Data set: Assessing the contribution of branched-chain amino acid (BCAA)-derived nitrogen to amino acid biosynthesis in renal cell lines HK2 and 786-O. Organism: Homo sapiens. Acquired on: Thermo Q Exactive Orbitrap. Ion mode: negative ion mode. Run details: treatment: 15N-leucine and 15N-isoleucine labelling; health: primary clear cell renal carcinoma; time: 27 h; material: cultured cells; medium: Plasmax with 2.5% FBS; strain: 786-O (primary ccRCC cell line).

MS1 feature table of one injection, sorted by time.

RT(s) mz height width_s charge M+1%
799 228.921 8.6e4 9 - -
800 528.954 1.2e5 36 - -
800 267.054 1.1e5 8 - -
800 247.057 1.1e5 15 - -
800 214.969 1.0e5 11 - -
801 200.953 2.5e5 13 - -
801 234.913 2.1e5 13 - -
801 149.009 1.8e5 16 - -
801 217.035 1.4e5 13 - -
801 150.970 1.1e5 9 - -
801 314.905 1.1e5 31 - -
801 231.050 1.1e5 11 - -
801 203.056 9.6e4 11 - -
803 249.025 4.6e5 10 1 10
803 252.924 4.4e5 15 - -
803 312.891 1.9e5 11 - -
803 96.977 1.8e5 18 - -
803 330.901 1.8e5 14 - -
803 232.046 1.7e5 13 - -
803 274.057 1.1e5 10 - -
803 172.025 9.0e4 39 - -
804 195.992 3.3e5 10 - -
804 527.955 2.6e5 43 - -
804 252.884 2.3e5 54 - -
804 254.882 2.3e5 50 - -
804 332.859 1.1e5 10 - -
804 330.861 1.0e5 33 - -
804 262.953 9.2e4 10 - -
804 96.966 9.1e4 11 - -
805 94.993 1.7e5 11 - -
805 171.029 1.3e5 11 - -
805 219.164 9.6e4 246 - -
806 145.050 1.8e5 13 - -
808 116.928 1.0e6 6 - -
808 121.029 7.4e5 19 - -
808 84.009 7.0e5 14 - -
808 103.999 5.8e5 48 - -
808 209.009 2.6e5 10 - -
808 99.926 1.3e5 26 - -
808 127.040 8.6e4 21 - -
809 78.959 8.5e5 7 - -
809 262.056 1.1e5 13 - -
809 336.887 9.9e4 40 - -
809 263.475 9.2e4 35 - -
810 157.014 5.4e5 10 1 7
810 191.012 3.2e5 15 - -
810 125.900 2.0e5 7 - -
810 219.051 1.9e5 18 - -
810 191.044 1.8e5 15 - -
810 190.993 1.7e5 13 - -
811 129.019 8.0e5 13 - -
811 138.019 4.9e5 11 - -
813 78.959 8.1e5 15 - -
813 123.902 5.5e5 9 - -
813 87.009 2.0e5 14 - -
813 94.993 1.9e5 11 - -
813 76.970 1.8e5 10 - -
813 211.987 1.6e5 10 - -
814 205.035 4.1e5 20 - -
814 107.934 3.5e5 56 - -
814 294.993 2.1e5 15 - -
815 105.936 7.6e5 20 - -
815 147.030 2.8e5 43 - -
815 191.028 2.6e5 18 - -
815 125.900 2.3e5 13 - -
815 604.070 1.2e5 11 1 43
816 78.959 7.2e5 6 - -
816 165.019 5.4e5 125 - -
818 84.009 6.9e5 10 - -
818 238.910 1.1e5 63 - -
819 96.960 9.8e5 16 - -
819 80.917 1.9e5 24 - -
820 138.019 4.8e5 23 - -
820 260.892 1.5e5 72 - -
820 88.970 1.2e5 10 - -
821 131.035 2.8e5 11 - -
821 203.964 1.0e5 11 - -
823 282.028 9.7e4 10 - -
824 117.019 7.2e5 9 1 4
824 161.009 2.2e5 10 - -
825 96.977 2.0e5 11 - -
825 76.970 1.8e5 8 - -
826 133.014 7.4e5 5 - -
828 350.860 1.8e5 85 - -
829 84.009 6.5e5 8 - -
829 78.959 6.0e5 5 - -
830 248.023 1.4e5 11 - -
831 192.919 1.3e5 155 - -
833 78.919 1.8e5 38 - -
833 140.919 1.8e5 101 - -
833 99.926 1.4e5 10 - -
833 98.967 1.2e5 251 - -
833 300.884 8.6e4 104 - -
834 157.123 9.7e5 48 - -
834 153.067 9.5e5 17 1 7
834 105.936 7.0e5 18 - -
834 239.140 4.6e5 241 - -
834 125.900 1.9e5 18 - -
834 142.917 1.7e5 105 - -
834 172.931 9.3e4 13 - -
